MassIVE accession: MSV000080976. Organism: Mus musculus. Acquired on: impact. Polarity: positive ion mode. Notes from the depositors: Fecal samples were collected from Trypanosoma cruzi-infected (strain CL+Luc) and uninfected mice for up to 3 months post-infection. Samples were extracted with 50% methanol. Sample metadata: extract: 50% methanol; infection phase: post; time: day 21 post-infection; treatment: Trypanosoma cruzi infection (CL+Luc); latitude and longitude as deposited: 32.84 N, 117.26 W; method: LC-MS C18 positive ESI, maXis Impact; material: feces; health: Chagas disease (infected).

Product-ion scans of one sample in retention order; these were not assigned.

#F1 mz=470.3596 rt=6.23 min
277.2188 100%; 85.0341 95%; 135.1210 50%; 144.1072 50%; 121.1051 46%; 379.2508 42%; 161.1367 29%; 447.2426 27%; 361.2385 27%; 259.2101 24%;
149.1371 23%; 145.1064 22%; 147.1231 21%; 278.2250 21%

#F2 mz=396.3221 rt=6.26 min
85.0335 100%; 144.1061 25%; 81.0767 12%; 133.0652 11%; 135.1223 9%; 161.1364 9%; 121.1054 7%; 217.1994 7%; 147.1207 6%; 107.0910 6%;
173.0603 6%; 86.0370 6%; 211.2095 6%; 109.1056 5%

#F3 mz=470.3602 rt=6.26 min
85.0339 100%; 277.2186 69%; 379.2478 44%; 135.1223 42%; 121.1046 39%; 107.0904 31%; 278.2225 29%; 133.1063 25%; 361.2416 25%; 144.1070 22%;
447.2464 21%; 259.2083 21%; 151.1159 19%; 97.1050 18%

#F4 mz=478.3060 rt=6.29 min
306.2819 100%; 307.2841 25%; 149.1020 3%; 308.2858 3%

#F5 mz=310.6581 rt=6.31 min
266.0359 100%; 248.0271 56%; 238.0410 41%; 220.0312 32%; 284.0460 22%; 240.0573 17%; 222.0441 13%; 204.0361 13%; 230.0153 12%; 123.0487 12%;
293.2163 11%; 107.0887 11%; 184.0103 11%; 267.0397 10%

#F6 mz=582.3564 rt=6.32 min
146.0644 100%; 192.0694 99%; 355.2655 72%; 174.0583 59%; 356.2687 21%; 193.0727 12%; 147.0673 9%; 175.0614 7%; 579.8133 7%; 580.3138 4%;
337.2531 3%; 245.1562 3%; 128.0542 3%; 373.2792 3%

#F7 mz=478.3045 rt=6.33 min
306.2816 100%; 307.2844 21%; 337.2753 9%; 149.1002 6%; 159.1208 4%; 449.2609 4%; 184.0773 4%; 165.0956 3%; 308.2849 3%; 397.2692 3%;
315.2324 3%; 189.1293 3%; 189.1649 2%; 133.1051 2%

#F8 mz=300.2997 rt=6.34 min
282.2823 100%; 252.2719 47%; 264.2716 39%; 283.2875 15%; 81.0764 9%; 107.0907 7%; 95.0900 7%; 93.0750 7%; 82.0708 6%; 253.2731 6%;
135.1219 5%; 79.0592 5%; 91.0587 5%; 83.0916 4%

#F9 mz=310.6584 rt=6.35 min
266.0366 100%; 248.0264 53%; 238.0426 42%; 220.0309 23%; 240.0558 22%; 284.0460 17%; 230.0166 17%; 202.0200 17%; 222.0452 14%; 204.0384 14%;
147.1207 11%; 267.0377 10%; 145.1042 9%; 254.2058 9%

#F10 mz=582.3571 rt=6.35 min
146.0645 100%; 192.0689 85%; 355.2659 74%; 174.0586 64%; 356.2691 25%; 147.0674 14%; 193.0723 12%; 175.0606 9%; 579.8137 7%; 580.3152 6%;
337.2559 5%; 245.1550 3%; 159.1213 3%; 496.3182 3%

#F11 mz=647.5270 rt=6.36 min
279.2349 100%; 297.2449 21%; 261.2247 19%; 280.2375 14%; 262.2282 9%; 161.1352 7%; 95.0885 6%; 135.1204 6%; 109.1041 6%; 243.2177 6%;
645.4340 5%; 81.0756 5%; 123.1197 5%; 121.1028 4%

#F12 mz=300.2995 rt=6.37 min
282.2827 100%; 264.2723 40%; 252.2720 37%; 283.2839 15%; 95.0907 9%; 83.0917 7%; 82.0719 5%; 253.2746 5%; 107.0892 5%; 79.0607 5%;
121.1062 5%; 81.0756 5%; 93.0748 4%; 265.2775 4%

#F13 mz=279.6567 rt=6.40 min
184.0772 100%; 125.0040 80%; 104.1124 26%; 240.1031 22%; 136.9345 18%; 216.9819 18%; 154.9452 16%; 181.0293 16%; 192.9147 16%; 166.0655 13%;
198.9719 13%; 139.0344 13%; 112.9951 13%; 86.1018 13%

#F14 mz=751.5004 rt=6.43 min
679.4573 100%; 680.4615 45%; 681.4669 15%; 711.9628 14%

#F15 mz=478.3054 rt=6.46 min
337.2756 100%; 306.2826 47%; 184.0774 27%; 338.2779 20%; 475.7943 19%; 475.2907 17%; 104.1110 13%; 307.2867 11%; 173.0258 8%; 95.0907 8%;
149.1001 7%; 149.1382 7%; 137.1341 7%; 109.1055 7%

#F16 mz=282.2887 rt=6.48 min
184.0768 100%; 104.1115 56%; 125.0044 39%; 154.9463 37%; 86.1016 36%; 198.9709 28%; 216.9809 27%; 136.9356 24%; 180.9602 22%; 112.9959 22%;
172.9547 21%; 131.0056 18%; 190.9674 17%; 149.0170 16%

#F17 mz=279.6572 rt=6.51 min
184.0775 100%; 104.1121 49%; 198.9715 27%; 216.9811 25%; 125.0047 23%; 131.0054 22%; 112.9959 21%; 154.9458 20%; 136.9348 18%; 180.9612 17%;
190.9667 17%; 228.9824 15%; 86.1022 15%; 149.0180 14%

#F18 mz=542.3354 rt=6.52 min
483.2499 100%; 104.1118 47%; 484.2530 27%; 184.0774 21%; 146.9853 20%; 337.2743 14%; 86.1024 9%; 338.2800 6%; 473.1985 4%; 502.3317 4%;
485.2542 4%; 240.1045 3%; 509.7778 3%; 451.4951 2%

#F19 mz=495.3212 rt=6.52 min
222.1329 100%; 411.2555 57%; 412.2542 41%; 327.1953 41%; 188.1467 34%; 335.2160 28%; 355.1886 20%; 333.2536 20%; 280.1506 17%; 337.2041 17%;
165.0898 17%; 284.2419 16%; 477.2990 15%; 184.0759 15%

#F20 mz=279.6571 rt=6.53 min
184.0774 100%; 104.1124 45%; 136.9352 32%; 154.9458 31%; 180.9614 31%; 112.9955 30%; 131.0054 28%; 125.0042 28%; 198.9711 22%; 216.9796 22%;
149.0177 21%; 172.9571 18%; 86.1030 18%; 139.0356 13%

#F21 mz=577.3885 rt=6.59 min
383.3325 100%; 141.0220 45%; 384.3374 32%; 257.1947 31%; 401.3447 27%; 271.2085 18%; 109.0693 15%; 365.3225 14%; 159.0334 12%; 402.3465 10%;
258.1945 9%; 97.0695 8%; 253.1977 8%; 203.1474 7%

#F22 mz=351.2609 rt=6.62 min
98.9805 100%; 349.2364 92%; 347.1965 50%; 325.2028 39%; 179.0373 37%; 329.2079 31%; 151.0423 30%; 349.1652 25%; 197.0478 25%; 208.9987 24%;
133.1058 21%

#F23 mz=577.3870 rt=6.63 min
383.3343 100%; 141.0224 39%; 384.3362 32%; 401.3428 29%; 257.1938 23%; 97.0695 20%; 271.2105 14%; 109.0705 14%; 365.3223 14%; 159.0325 9%;
402.3458 8%; 253.1972 7%; 203.1453 6%; 272.2112 6%

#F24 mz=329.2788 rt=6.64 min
95.0903 100%; 121.1057 83%; 109.1058 80%; 279.2359 79%; 81.0752 71%; 261.2257 60%; 135.1219 52%; 107.0907 46%; 93.0751 38%; 119.0899 36%;
139.1162 33%; 147.1210 33%; 123.1210 28%; 133.1064 28%

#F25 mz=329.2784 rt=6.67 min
95.0909 100%; 109.1057 78%; 81.0749 57%; 121.1060 56%; 93.0750 46%; 279.2349 44%; 261.2236 37%; 107.0901 33%; 123.1215 31%; 135.1205 30%;
147.1213 28%; 79.0597 28%; 119.0895 26%; 161.1368 24%

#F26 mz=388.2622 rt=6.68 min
126.0263 100%; 109.1072 19%; 263.2381 19%; 95.0905 16%; 123.1203 11%; 121.1059 11%; 81.0756 10%; 108.0152 9%; 128.0226 7%; 147.1183 7%;
149.1360 6%; 84.0858 6%; 93.0757 6%; 107.0890 6%

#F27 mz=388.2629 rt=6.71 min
126.0268 100%; 263.2407 21%; 95.0905 15%; 109.1056 14%; 149.1331 10%; 119.0884 8%; 108.0168 7%; 245.2298 7%; 123.1207 6%; 137.1326 6%;
81.0732 6%; 111.1213 5%; 79.0592 5%; 151.0778 5%

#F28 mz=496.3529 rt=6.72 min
184.0773 100%; 104.1118 24%; 125.0043 7%; 185.0805 6%; 86.1019 5%; 313.2769 5%; 478.3307 4%; 258.1125 3%

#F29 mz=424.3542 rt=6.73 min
85.0338 100%; 353.2020 40%; 335.1930 37%; 144.1062 29%; 189.1680 12%; 122.0293 11%; 317.1824 9%; 149.1017 9%; 121.1061 8%; 336.1949 8%;
151.0790 8%; 95.0907 8%; 105.0757 8%; 147.1212 7%

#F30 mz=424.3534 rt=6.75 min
85.0338 100%; 335.1935 60%; 353.2067 27%; 144.1064 20%; 336.1933 15%; 122.0313 14%; 149.1001 12%; 145.1092 11%; 317.1829 9%; 147.0832 9%;
83.0903 9%; 133.1065 8%; 161.1361 8%; 95.0919 8%

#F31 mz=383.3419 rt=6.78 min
157.1050 100%; 145.1056 99%; 159.1208 97%; 147.1209 71%; 133.1052 63%; 365.3226 45%; 81.0753 43%; 121.1057 37%; 107.0909 37%; 109.1061 35%;
213.1672 35%; 161.1366 33%; 173.1365 32%; 105.0748 32%

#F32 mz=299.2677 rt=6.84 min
95.0903 100%; 109.1060 67%; 81.0752 65%; 121.1060 50%; 135.1210 48%; 133.1055 47%; 107.0899 45%; 147.1209 41%; 97.1057 39%; 119.0899 38%;
83.0912 36%; 93.0751 35%; 149.1370 34%; 123.1207 31%

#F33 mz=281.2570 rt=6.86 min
95.0907 100%; 109.1053 59%; 81.0752 54%; 133.1052 45%; 121.1064 44%; 107.0903 40%; 83.0911 39%; 97.1060 37%; 93.0754 37%; 119.0895 34%;
135.1220 33%; 161.1368 27%; 123.1216 27%; 91.0597 27%

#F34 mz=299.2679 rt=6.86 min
95.0903 100%; 109.1061 66%; 81.0751 59%; 121.1058 59%; 147.1209 46%; 133.1052 44%; 83.0908 44%; 93.0745 42%; 135.1211 41%; 107.0902 39%;
119.0902 37%; 97.1060 35%; 105.0746 30%; 161.1361 29%

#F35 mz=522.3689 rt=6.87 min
184.0770 100%; 104.1118 23%; 185.0799 7%; 125.0040 6%; 86.1016 5%; 504.3483 4%; 339.2917 4%; 258.1131 3%

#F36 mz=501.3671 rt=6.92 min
499.3779 100%; 498.3705 16%; 443.2544 11%; 350.2396 9%; 334.2298 8%; 415.3233 7%; 353.2052 6%; 371.2178 6%; 86.1042 6%; 332.2373 5%;
104.1131 4%; 498.2704 4%; 121.1042 4%; 498.3087 3%

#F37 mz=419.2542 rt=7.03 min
197.0847 100%; 123.1202 21%; 95.0895 20%; 109.1061 18%; 151.1176 15%; 235.0985 15%; 181.0885 15%; 231.1031 14%; 219.1030 14%; 182.0595 13%;
97.0696 12%; 109.0686 11%; 337.2080 11%; 321.1460 10%

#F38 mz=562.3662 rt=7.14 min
526.3488 100%; 175.1367 96%; 117.0960 93%; 131.0761 66%; 533.3459 53%

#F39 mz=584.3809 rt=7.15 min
117.0959 100%; 555.3704 88%; 548.3607 84%; 155.0146 67%; 115.0804 63%; 299.1481 63%; 266.2149 58%; 103.0447 57%; 565.3079 55%; 391.1991 53%

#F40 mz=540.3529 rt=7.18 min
477.2708 100%; 117.0941 72%; 504.8331 71%; 103.0446 61%; 361.1891 61%; 511.3420 56%

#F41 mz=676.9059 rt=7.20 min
673.8821 100%; 665.9001 97%; 674.3824 75%; 666.4028 70%; 674.8848 37%; 666.9047 29%; 438.1780 28%; 496.2229 18%; 380.1420 17%; 675.3881 16%;
667.4048 13%; 545.3590 12%; 554.2601 11%; 516.3452 9%

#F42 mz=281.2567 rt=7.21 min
225.1880 100%; 239.2054 37%; 111.0497 33%; 95.0906 31%; 192.9137 30%; 125.0635 29%; 97.0330 27%; 226.1963 26%; 109.1070 25%; 107.0531 25%;
223.1720 25%; 155.1105 21%; 93.0784 20%; 211.1760 20%

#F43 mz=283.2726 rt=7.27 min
281.2511 100%; 107.0902 16%; 95.0910 15%; 93.0759 12%; 135.1220 11%; 149.1354 11%; 97.1058 10%; 83.0911 10%; 225.1881 9%; 97.0691 8%;
81.0742 7%; 121.1057 7%; 111.0843 6%; 211.1741 5%

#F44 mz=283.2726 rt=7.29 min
135.1213 100%; 121.1056 94%; 107.0903 88%; 83.0913 85%; 95.0904 78%; 149.1371 72%; 97.1059 65%; 93.0748 57%; 97.0697 49%; 81.0756 49%;
109.1061 46%; 69.0758 41%; 139.1161 40%; 163.1519 35%

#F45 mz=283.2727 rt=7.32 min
135.1215 100%; 121.1057 80%; 107.0902 78%; 93.0748 76%; 83.0909 73%; 95.0906 72%; 97.1061 69%; 149.1366 58%; 81.0757 56%; 97.0694 51%;
109.1056 40%; 69.0759 36%; 111.0852 34%; 139.1160 32%

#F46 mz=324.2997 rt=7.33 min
306.2825 100%; 95.0904 99%; 81.0755 84%; 109.1057 63%; 93.0751 35%; 307.2679 31%; 133.1057 28%; 121.1058 26%; 107.0905 25%; 67.0605 24%;
123.1215 21%; 135.1219 21%; 119.0900 21%; 79.0600 20%

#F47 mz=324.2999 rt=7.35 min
95.0905 100%; 81.0752 73%; 306.2817 70%; 109.1056 44%; 307.2674 27%; 93.0749 27%; 67.0603 26%; 133.1055 21%; 107.0900 21%; 123.1214 19%;
119.0897 18%; 79.0596 17%; 147.1204 15%; 91.0589 15%

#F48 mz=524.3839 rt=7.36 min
184.0770 100%; 104.1119 21%; 185.0801 7%; 341.3058 7%; 125.0045 7%; 86.1022 4%; 506.3633 4%; 258.1161 3%; 342.3113 2%

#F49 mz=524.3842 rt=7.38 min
184.0772 100%; 104.1120 18%; 341.3082 6%; 185.0804 6%; 125.0046 5%; 86.1014 5%; 506.3641 4%; 258.1137 2%

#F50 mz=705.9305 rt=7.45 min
694.9200 100%; 695.4214 98%; 702.9028 80%; 703.4027 53%; 695.9247 42%; 703.9063 40%; 438.1810 26%; 496.2216 21%; 380.1376 18%; 210.0473 14%;
117.0948 13%; 696.4365 10%; 704.4109 9%; 554.2610 9%

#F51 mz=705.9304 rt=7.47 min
694.9186 100%; 695.4206 93%; 702.9053 79%; 695.9243 59%; 703.4072 55%; 703.9042 31%; 117.0957 28%; 175.1365 26%; 438.1804 22%; 210.0474 18%;
496.2283 17%; 554.2635 17%; 131.0745 17%; 380.1359 16%

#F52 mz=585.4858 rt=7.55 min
279.2345 100%; 583.3600 29%; 261.2231 27%; 297.2465 23%; 280.2368 20%; 583.8616 15%; 253.2196 13%; 95.0898 11%; 235.2084 10%; 147.1200 9%;
109.1063 9%; 547.3489 9%; 217.1960 8%; 298.2482 8%

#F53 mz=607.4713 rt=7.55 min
337.2368 100%; 165.0941 99%; 605.3737 72%; 605.8698 66%; 338.2407 21%; 321.2421 21%; 569.3591 15%; 131.0741 11%

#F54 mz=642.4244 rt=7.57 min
117.0974 100%; 165.0958 42%; 175.1351 40%; 469.3641 38%; 606.3951 32%; 613.3973 28%; 333.1544 26%; 343.2202 25%; 115.0809 24%; 389.2527 22%;
108.0926 21%; 623.3655 21%; 133.0893 19%

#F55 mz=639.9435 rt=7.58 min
175.1361 100%; 117.0945 70%; 613.4084 67%; 165.0935 43%; 623.3575 35%; 99.0827 32%; 636.4291 31%; 103.0438 29%; 108.0897 28%; 636.9215 27%;
391.1944 27%; 131.0751 25%; 157.1120 24%; 333.1570 24%

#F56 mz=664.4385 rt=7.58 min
117.0946 100%; 233.1772 46%; 635.4153 44%; 662.3989 42%; 661.4655 38%; 435.2192 38%; 175.1342 30%; 371.2404 30%; 609.3436 28%

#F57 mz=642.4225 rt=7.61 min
117.0964 100%; 623.3599 72%; 175.1370 69%; 613.4130 68%; 542.2581 54%; 233.1783 47%; 613.9084 46%; 391.1920 46%; 333.2452 45%; 87.0470 44%;
214.1503 43%

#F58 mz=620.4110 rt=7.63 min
540.0030 100%; 477.9972 77%; 117.0957 73%; 165.0957 72%; 558.0237 70%; 541.0071 54%; 322.2752 53%; 617.4083 49%; 233.1738 48%; 591.8913 38%;
351.9677 35%; 347.1723 34%

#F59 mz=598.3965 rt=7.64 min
595.4532 100%; 596.4567 75%; 569.3850 60%; 361.1938 59%; 311.2173 46%; 542.6902 41%; 462.2641 41%; 596.3785 40%; 123.0476 40%

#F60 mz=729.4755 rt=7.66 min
723.9435 100%; 724.4423 77%; 641.4364 61%; 641.9417 50%; 724.9418 34%; 380.1374 21%; 117.0950 20%; 175.1366 20%; 727.9281 16%; 496.2214 15%;
438.1761 15%; 574.3900 14%; 554.2599 14%; 642.4386 14%
